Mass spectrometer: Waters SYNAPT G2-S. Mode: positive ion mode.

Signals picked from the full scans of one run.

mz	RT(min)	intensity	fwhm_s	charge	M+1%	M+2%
737.357	7.59	4.4e5	5	1	43	17
693.332	7.59	3.2e5	5	1	41	18
699.402	7.59	2.5e5	5	1	46	12
716.428	7.59	2.1e5	5	1	45	-
655.376	7.59	2.0e5	5	1	46	12
369.178	7.59	1.6e5	5	2	45	-
672.403	7.59	1.6e5	5	1	42	-
611.351	7.59	1.1e5	6	1	45	-
347.166	7.59	1.0e5	4	2	41	-
633.332	7.61	5.3e5	5	1	41	9
589.307	7.61	4.1e5	5	1	37	7
351.126	7.61	3.3e5	12	1	18	6
649.306	7.61	1.7e5	5	1	41	16
605.280	7.61	1.0e5	4	1	37	-
628.377	7.61	8.7e4	5	1	39	-
482.355	7.63	7.5e5	3	1	24	-
378.647	7.66	8.4e4	10	1	20	-
406.168	7.71	1.1e6	31	1	21	7
385.655	7.71	1.6e5	19	2	58	-
447.194	7.73	6.8e5	14	1	24	8
424.178	7.73	3.0e5	19	-	-	-
406.670	7.73	8.0e4	8	-	-	-
508.370	7.75	1.6e5	6	-	-	-
754.336	7.75	1.1e5	14	1	44	22
815.502	7.76	1.6e5	5	1	46	-
771.476	7.76	1.5e5	7	1	46	-
859.528	7.76	1.1e5	5	1	50	-
683.425	7.79	2.1e5	8	1	36	10
727.451	7.79	1.7e5	7	1	39	10
699.400	7.79	1.2e5	8	-	-	-
358.976	7.81	1.2e7	5	1	15	61
362.970	7.81	1.1e6	5	1	16	7
116.052	7.81	4.1e5	5	-	-	-
252.986	7.81	2.7e5	6	-	-	-
442.188	7.81	2.2e5	9	1	26	16
465.204	7.81	2.1e5	11	1	37	-
639.400	7.81	2.0e5	7	1	38	-
251.978	7.81	1.5e5	6	-	-	-
254.984	7.81	1.4e5	6	-	-	-
88.021	7.81	1.3e5	5	-	-	-
655.374	7.81	1.2e5	8	-	-	-
611.348	7.81	1.1e5	7	1	40	18
253.977	7.81	8.7e4	5	-	-	-
595.374	7.83	2.8e5	6	1	25	9
551.349	7.83	2.5e5	5	1	44	-
507.323	7.83	2.1e5	5	1	29	-
463.298	7.83	1.6e5	5	1	22	-
425.179	7.83	9.4e4	20	-	-	-
371.159	7.83	8.9e4	38	-	-	-
663.457	7.84	9.7e4	9	1	37	-
619.432	7.86	1.2e5	9	1	36	-
575.406	7.88	1.3e5	11	1	32	-
531.381	7.91	1.4e5	11	1	29	-
853.576	7.91	7.7e4	10	1	50	-
487.355	7.93	1.6e5	10	1	26	-
809.550	7.93	1.1e5	10	1	49	16
443.329	7.95	1.7e5	12	1	24	-
765.524	7.95	1.4e5	11	1	47	13
666.358	7.95	1.1e5	4	2	78	-
674.345	7.95	9.1e4	4	2	73	-
688.371	7.95	9.0e4	4	2	79	-
622.333	7.96	1.9e5	4	2	71	-
644.345	7.96	1.5e5	4	2	76	-
630.320	7.96	1.4e5	4	2	70	-
652.332	7.96	1.3e5	4	2	69	-
619.325	7.96	1.1e5	4	2	70	-
641.338	7.96	8.5e4	4	2	86	-
1133.625	7.98	3.6e5	4	1	65	25
1177.651	7.98	2.5e5	4	1	71	28
600.320	7.98	2.2e5	4	2	68	-
578.307	7.98	2.2e5	4	2	68	-
1149.599	7.98	1.9e5	4	1	69	37
575.299	7.98	1.8e5	4	2	71	-
597.312	7.98	1.6e5	4	2	70	-
721.499	7.98	1.6e5	12	1	41	12
608.307	7.98	1.6e5	4	2	73	-
586.294	7.98	1.6e5	3	2	68	-
1193.625	7.98	1.4e5	4	1	70	37
1128.670	7.98	8.4e4	3	1	72	-
1045.573	8.00	7.8e5	5	1	64	28
1089.599	8.00	5.2e5	4	1	65	24
1105.573	8.00	3.0e5	4	1	65	30
553.286	8.00	2.4e5	4	2	67	-
531.273	8.00	2.2e5	5	2	66	-
556.294	8.00	2.2e5	4	2	64	-
677.473	8.00	1.8e5	14	1	41	11
534.281	8.00	1.6e5	4	2	65	-
564.281	8.00	1.4e5	4	2	70	-
1084.644	8.00	1.3e5	4	1	63	-
1023.592	8.00	1.2e5	4	1	93	32
963.558	8.00	1.0e5	4	1	57	-
399.304	8.00	9.6e4	14	1	25	-
542.268	8.00	8.9e4	4	2	67	-
1067.619	8.00	8.5e4	4	1	81	-
1001.547	8.01	9.4e5	4	1	59	19
973.496	8.01	5.6e5	5	1	62	26
1017.521	8.01	5.0e5	4	1	55	36
1061.547	8.01	4.9e5	5	1	53	29
509.260	8.01	2.8e5	4	2	62	-
487.248	8.01	2.7e5	4	2	58	-
